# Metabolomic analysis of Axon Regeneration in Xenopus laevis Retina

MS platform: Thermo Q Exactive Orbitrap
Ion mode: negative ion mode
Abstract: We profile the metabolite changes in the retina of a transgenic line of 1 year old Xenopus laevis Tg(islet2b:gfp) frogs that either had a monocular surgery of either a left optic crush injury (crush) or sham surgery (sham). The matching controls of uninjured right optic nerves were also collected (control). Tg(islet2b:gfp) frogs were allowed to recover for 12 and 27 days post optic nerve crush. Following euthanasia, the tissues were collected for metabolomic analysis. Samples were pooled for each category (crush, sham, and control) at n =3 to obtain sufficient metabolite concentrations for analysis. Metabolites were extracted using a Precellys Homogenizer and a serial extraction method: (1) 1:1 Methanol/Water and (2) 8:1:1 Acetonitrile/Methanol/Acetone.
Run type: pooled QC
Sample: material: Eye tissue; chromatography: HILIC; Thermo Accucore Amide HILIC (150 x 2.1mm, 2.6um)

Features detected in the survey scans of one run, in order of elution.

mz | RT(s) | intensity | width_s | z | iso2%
144.853 | 149 | 3.0e3 | 16 | - | -
231.829 | 149 | 2.7e3 | 30 | - | -
280.709 | 149 | 2.6e3 | 20 | - | -
113.002 | 149 | 2.4e3 | 30 | - | -
172.110 | 149 | 2.3e3 | 23 | - | -
233.827 | 149 | 2.2e3 | 24 | - | -
123.910 | 149 | 2.1e3 | 28 | - | -
190.842 | 149 | 2.1e3 | 32 | - | -
158.870 | 149 | 2.1e3 | 18 | - | -
102.901 | 149 | 1.8e3 | 30 | - | -
310.734 | 149 | 1.7e3 | 15 | - | -
141.894 | 149 | 1.6e3 | 25 | - | -
87.717 | 149 | 1.1e3 | 47 | - | -
227.794 | 151 | 2.3e4 | 33 | - | -
172.867 | 151 | 2.2e4 | 35 | - | -
142.896 | 151 | 2.1e4 | 18 | - | -
173.084 | 151 | 1.9e4 | 8 | - | -
231.932 | 151 | 1.1e4 | 39 | - | -
172.083 | 151 | 1.0e4 | 13 | - | -
132.869 | 151 | 9.2e3 | 28 | - | -
190.004 | 151 | 8.3e3 | 25 | - | -
163.839 | 151 | 8.3e3 | 29 | - | -
156.056 | 151 | 7.5e3 | 11 | - | -
144.893 | 151 | 6.4e3 | 33 | - | -
197.802 | 151 | 6.3e3 | 18 | - | -
349.913 | 151 | 6.0e3 | 25 | - | -
321.103 | 151 | 5.6e3 | 29 | - | -
132.870 | 151 | 5.4e3 | 21 | - | -
288.088 | 151 | 5.3e3 | 25 | - | -
273.828 | 151 | 5.1e3 | 18 | - | -
127.896 | 151 | 4.9e3 | 37 | - | -
167.851 | 151 | 4.9e3 | 25 | - | -
273.742 | 151 | 4.2e3 | 23 | - | -
146.891 | 151 | 3.8e3 | 33 | - | -
202.796 | 151 | 3.7e3 | 31 | - | -
108.935 | 151 | 3.5e3 | 42 | - | -
229.791 | 151 | 3.5e3 | 22 | - | -
214.820 | 151 | 2.7e3 | 22 | - | -
301.769 | 151 | 2.7e3 | 23 | - | -
139.896 | 151 | 2.6e3 | 42 | - | -
